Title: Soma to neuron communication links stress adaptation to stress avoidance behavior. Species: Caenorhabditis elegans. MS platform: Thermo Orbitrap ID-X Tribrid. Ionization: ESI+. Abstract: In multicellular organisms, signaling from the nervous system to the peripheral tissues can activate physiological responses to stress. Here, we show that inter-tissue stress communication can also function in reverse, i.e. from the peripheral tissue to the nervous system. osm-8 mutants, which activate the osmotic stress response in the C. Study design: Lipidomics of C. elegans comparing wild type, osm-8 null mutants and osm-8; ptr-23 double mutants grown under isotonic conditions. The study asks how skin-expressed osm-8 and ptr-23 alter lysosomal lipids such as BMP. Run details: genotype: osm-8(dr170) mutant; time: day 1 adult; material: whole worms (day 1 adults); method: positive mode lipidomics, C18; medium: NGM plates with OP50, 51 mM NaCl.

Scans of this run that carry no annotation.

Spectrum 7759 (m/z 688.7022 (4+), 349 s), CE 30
m/z (Th),Height
202.1075,0.51
210.0606,0.15
322.9067,0.18
334.7270,0.24
375.7699,0.39
376.2671,0.26
476.3154,0.18
476.8183,0.25
508.8634,0.16
585.3824,0.19
601.3978,0.21
688.7042,1.00
743.8942,0.16
856.8796,0.29
860.0380,0.17
868.5672,0.25
1200.6324,0.18

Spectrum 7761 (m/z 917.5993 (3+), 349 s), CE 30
m/z (Th),Height
202.1080,0.22
284.1875,0.11
285.1810,0.12
385.2702,0.14
476.3122,0.17
485.2865,0.18
517.3596,0.15
517.8531,0.10
567.3598,0.12
568.3622,0.15
608.9117,0.12
617.9125,0.20
618.4150,0.13
658.9535,0.14
759.4996,0.10
760.0013,0.13
768.4647,0.16
790.1929,0.13
817.5501,0.12
817.8718,0.12
917.5981,1.00
1052.6581,0.10
1143.2380,0.11
1151.7321,0.13
1284.3076,0.11
1284.8494,0.12
1285.3094,0.12
1434.9194,0.13

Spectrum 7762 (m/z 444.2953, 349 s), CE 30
m/z (Th),Height
59.0604,0.25
88.1118,1.00
236.0623,0.28
247.8226,0.26
337.8614,0.27

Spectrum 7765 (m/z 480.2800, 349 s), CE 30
m/z (Th),Height
59.0603,0.30
88.1120,1.00
89.1154,0.35
105.0835,0.34
153.0157,0.34

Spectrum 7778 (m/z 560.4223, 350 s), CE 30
m/z (Th),Height
88.1119,1.00
89.9237,0.02
92.0300,0.02
166.8713,0.02
376.7540,0.02
459.3117,0.03

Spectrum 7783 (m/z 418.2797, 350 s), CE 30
m/z (Th),Height
59.0603,0.69
74.0963,0.55
88.1120,1.00
102.1277,0.51
239.8298,0.33
245.2246,0.34
274.9284,0.36
306.1340,0.48
317.3318,0.37
362.1952,0.86

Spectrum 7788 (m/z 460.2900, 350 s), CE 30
m/z (Th),Height
59.0605,0.39
88.1120,0.86
102.1278,0.59
119.0856,1.00
123.1172,0.37
177.1617,0.30
393.1585,0.31

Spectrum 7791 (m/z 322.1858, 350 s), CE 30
m/z (Th),Height
54.0904,0.81
70.4440,1.00
78.8831,1.00
106.0032,0.87
109.7535,0.91

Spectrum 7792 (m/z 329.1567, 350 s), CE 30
m/z (Th),Height
62.9229,0.65
85.0544,0.75
255.1187,1.00
329.1560,0.90

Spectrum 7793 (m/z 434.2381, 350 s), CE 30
m/z (Th),Height
59.0603,0.32
74.0963,0.45
88.1120,1.00
97.0653,0.27
123.0799,0.28
261.2169,0.27

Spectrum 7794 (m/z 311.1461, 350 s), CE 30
m/z (Th),Height
68.9520,0.98
175.2160,0.96
181.0849,0.97
255.7384,0.97
311.1480,1.00

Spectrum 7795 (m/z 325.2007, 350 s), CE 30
m/z (Th),Height
60.1206,0.70
105.5588,0.82
169.0863,1.00

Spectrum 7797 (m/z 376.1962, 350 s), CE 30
m/z (Th),Height
59.0602,0.42
88.1118,1.00
94.0694,0.24
99.0441,0.36

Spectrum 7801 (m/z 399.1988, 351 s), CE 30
m/z (Th),Height
56.4722,0.93
82.6557,0.97
399.1930,1.00

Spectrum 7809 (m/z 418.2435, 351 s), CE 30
m/z (Th),Height
59.0604,0.46
88.1119,1.00
126.0222,0.47
362.1982,0.77

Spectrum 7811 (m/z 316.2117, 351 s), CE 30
m/z (Th),Height
92.9535,0.66
102.0913,0.85
111.0801,0.77
216.1235,0.89
316.2090,1.00

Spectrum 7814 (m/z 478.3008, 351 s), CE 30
m/z (Th),Height
59.0603,0.07
84.7007,0.06
88.1119,1.00
111.2838,0.06
165.2353,0.06

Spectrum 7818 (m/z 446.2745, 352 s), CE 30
m/z (Th),Height
88.1117,1.00
94.1078,0.20
102.1277,0.33
183.1008,0.21

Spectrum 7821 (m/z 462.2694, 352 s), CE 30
m/z (Th),Height
59.0604,0.45
88.1120,1.00
102.1278,0.52
127.0906,0.38

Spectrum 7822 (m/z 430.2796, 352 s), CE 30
m/z (Th),Height
60.5288,0.25
88.1121,1.00
156.5319,0.29
162.9011,0.29
169.4686,0.32
231.4735,0.28

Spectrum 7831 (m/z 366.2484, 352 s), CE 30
m/z (Th),Height
57.0757,0.82
57.4902,0.87
61.3362,0.79
64.4215,0.86
67.6638,0.91
97.2787,1.00
100.2386,0.85
103.6189,0.77
104.0726,0.72
104.4753,0.74
112.0797,0.74
122.5022,0.98

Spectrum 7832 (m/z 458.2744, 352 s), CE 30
m/z (Th),Height
51.5556,0.25
53.5732,0.28
54.5362,0.29
55.8582,0.30
59.0601,0.30
74.7356,0.26
88.1122,1.00
102.1271,0.28
179.3066,0.27
221.3504,0.27

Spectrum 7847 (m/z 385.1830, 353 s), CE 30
m/z (Th),Height
61.9820,0.75
77.9512,0.71
88.1119,0.87
97.0642,1.00
109.0648,0.96

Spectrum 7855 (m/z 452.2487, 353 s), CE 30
m/z (Th),Height
89.0597,0.74
133.0856,1.00
239.1475,0.81
310.6869,0.59

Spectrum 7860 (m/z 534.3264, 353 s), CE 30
m/z (Th),Height
59.0603,0.82
64.9010,0.60
77.9026,0.64
88.1120,1.00

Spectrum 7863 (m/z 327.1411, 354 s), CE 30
m/z (Th),Height
291.2019,0.97
295.9498,0.99
322.9605,1.00

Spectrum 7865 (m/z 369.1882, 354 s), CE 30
m/z (Th),Height
63.0314,0.78
91.6076,0.80
129.1244,1.00
148.5549,0.86
170.6823,0.84
294.0385,0.74

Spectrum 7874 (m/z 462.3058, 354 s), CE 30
m/z (Th),Height
69.0697,0.37
88.1121,1.00
97.0645,0.45
99.0680,0.38
102.1279,0.70
456.9108,0.34

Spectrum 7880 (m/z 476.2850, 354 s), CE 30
m/z (Th),Height
88.1121,1.00
99.0436,0.35
102.1275,0.38
122.0986,0.37
154.9381,0.47
167.0735,0.31
318.3877,0.31

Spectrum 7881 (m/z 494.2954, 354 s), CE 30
m/z (Th),Height
54.4312,0.85
59.0604,0.94
174.8014,1.00
207.8417,0.87

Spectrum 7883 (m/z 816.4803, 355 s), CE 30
m/z (Th),Height
86.0961,0.03
184.0731,1.00
728.4899,0.02

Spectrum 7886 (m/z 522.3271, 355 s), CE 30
m/z (Th),Height
59.0607,0.48
88.1120,1.00
104.0446,0.41
123.0799,0.47
191.1878,0.41
279.1208,0.42
337.0883,0.41

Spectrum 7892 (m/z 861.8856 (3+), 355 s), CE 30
m/z (Th),Height
184.0731,0.27
202.1071,0.22
216.1230,0.47
284.1849,0.09
285.1818,0.12
298.2003,0.07
375.7689,0.06
426.2720,0.08
432.7836,0.06
476.3196,0.08
476.8170,0.06
485.2856,0.12
517.3570,0.07
533.3325,0.06
574.3744,0.07
618.4147,0.06
674.9199,0.09
675.4244,0.06
768.4608,0.07
790.1860,0.11
861.8823,1.00
868.5496,0.08
1142.7246,0.07
1143.2286,0.11
1143.7279,0.06
1151.7339,0.07
1200.2421,0.07
1265.7507,0.09

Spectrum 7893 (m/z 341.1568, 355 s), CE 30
m/z (Th),Height
53.7832,0.38
81.7014,0.37
123.0810,0.60
140.9185,0.37
341.1573,1.00

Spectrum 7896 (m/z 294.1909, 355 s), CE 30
m/z (Th),Height
75.8293,0.91
76.1938,0.96
81.2107,0.95
82.4775,0.90
221.1173,1.00

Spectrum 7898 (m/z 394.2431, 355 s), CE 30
m/z (Th),Height
51.8982,0.52
79.9425,0.55
88.1120,1.00
99.0431,0.60
143.0941,0.55
173.8440,0.61

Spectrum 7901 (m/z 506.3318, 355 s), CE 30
m/z (Th),Height
59.0605,0.34
88.1117,1.00
99.0431,0.38
123.0814,0.20

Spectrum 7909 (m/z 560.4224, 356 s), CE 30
m/z (Th),Height
71.4284,0.13
88.1120,1.00
104.5073,0.13
144.2518,0.15
242.9903,0.14
249.6967,0.14
408.3154,0.15

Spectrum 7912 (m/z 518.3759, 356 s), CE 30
m/z (Th),Height
62.0692,0.35
88.1054,0.48
88.1121,1.00
102.0919,0.37
361.1954,0.71
473.3131,0.78

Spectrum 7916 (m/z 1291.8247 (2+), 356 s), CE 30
m/z (Th),Height
184.1690,0.07
202.1071,0.15
216.1227,0.27
284.1860,0.05
285.1808,0.11
298.2013,0.06
367.2596,0.08
385.2709,0.10
467.3470,0.05
485.2866,0.06
499.3057,0.10
568.3589,0.04
650.4344,0.03
668.4481,0.04
768.4694,0.04
901.5913,0.04
942.6346,0.04
999.6451,0.04
1043.1725,0.05
1043.6777,0.04
1099.6844,0.03
1141.2268,0.04
1184.7678,0.04
1291.8286,1.00
2002.2897,0.03
2116.2695,0.04
2285.4617,0.05
2399.4714,0.03

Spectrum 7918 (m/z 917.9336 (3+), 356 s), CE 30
m/z (Th),Height
202.1071,0.12
284.1858,0.05
285.1814,0.08
367.2603,0.07
385.2689,0.07
476.3168,0.07
485.2919,0.06
517.3545,0.06
517.8594,0.06
617.9019,0.12
618.4096,0.06
658.9451,0.07
759.4985,0.07
759.9954,0.06
768.4636,0.06
817.1987,0.08
817.8824,0.06
868.5458,0.06
884.5761,0.05
917.9360,1.00
1143.2292,0.07
1151.7369,0.08
1152.7419,0.07
1284.3102,0.06
1284.8497,0.10
1285.3188,0.09
1434.9152,0.08
1435.9106,0.08

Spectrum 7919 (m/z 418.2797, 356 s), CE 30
m/z (Th),Height
59.0603,0.39
74.0963,0.72
86.0282,0.33
88.1120,1.00
113.0591,0.38
227.1712,0.35

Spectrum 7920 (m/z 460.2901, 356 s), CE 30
m/z (Th),Height
59.0606,0.62
88.1119,1.00
119.0857,1.00
327.6619,0.38

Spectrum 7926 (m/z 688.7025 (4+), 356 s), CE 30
m/z (Th),Height
202.1080,0.26
284.1864,0.11
285.1833,0.10
325.7209,0.09
334.7288,0.17
375.7658,0.11
426.2758,0.09
476.3187,0.30
476.8168,0.12
485.2849,0.12
501.0103,0.08
506.6697,0.13
517.8593,0.09
585.3793,0.13
601.0628,0.13
601.3898,0.11
617.9133,0.09
663.9347,0.08
688.7032,1.00
717.9701,0.09
768.4631,0.08
856.8809,0.19
859.5502,0.12
860.0507,0.17
868.5546,0.13
1001.1510,0.10
1001.6379,0.08
1151.7285,0.11

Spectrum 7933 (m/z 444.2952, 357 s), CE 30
m/z (Th),Height
59.0604,0.65
74.0964,0.34
88.1120,1.00
102.1283,0.31
242.8993,0.27

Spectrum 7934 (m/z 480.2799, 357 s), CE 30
m/z (Th),Height
59.0604,0.45
88.1118,1.00
100.9679,0.44
113.0590,0.42
181.0200,0.44
215.0022,0.43

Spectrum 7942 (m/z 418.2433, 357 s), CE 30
m/z (Th),Height
88.1120,1.00
99.0442,0.39
123.0802,0.43
141.0840,0.35

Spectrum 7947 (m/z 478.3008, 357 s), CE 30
m/z (Th),Height
56.1759,0.10
59.0605,0.11
67.4536,0.10
88.1119,1.00
89.3776,0.11
93.8260,0.10
97.0645,0.11

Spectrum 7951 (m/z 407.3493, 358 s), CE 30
m/z (Th),Height
71.7519,0.27
75.1009,0.31
82.4099,0.28
194.5942,0.28
224.9868,0.27
248.3980,0.30
407.3490,1.00

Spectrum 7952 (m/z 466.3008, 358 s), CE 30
m/z (Th),Height
76.1084,0.79
80.8743,0.89
86.0149,0.86
97.0644,0.82
201.8726,0.81
343.8137,1.00

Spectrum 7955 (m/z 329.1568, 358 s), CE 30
m/z (Th),Height
59.0602,0.59
60.7255,0.54
69.0400,0.55
73.4985,0.56
96.2727,0.57
312.5114,0.56
329.1586,1.00
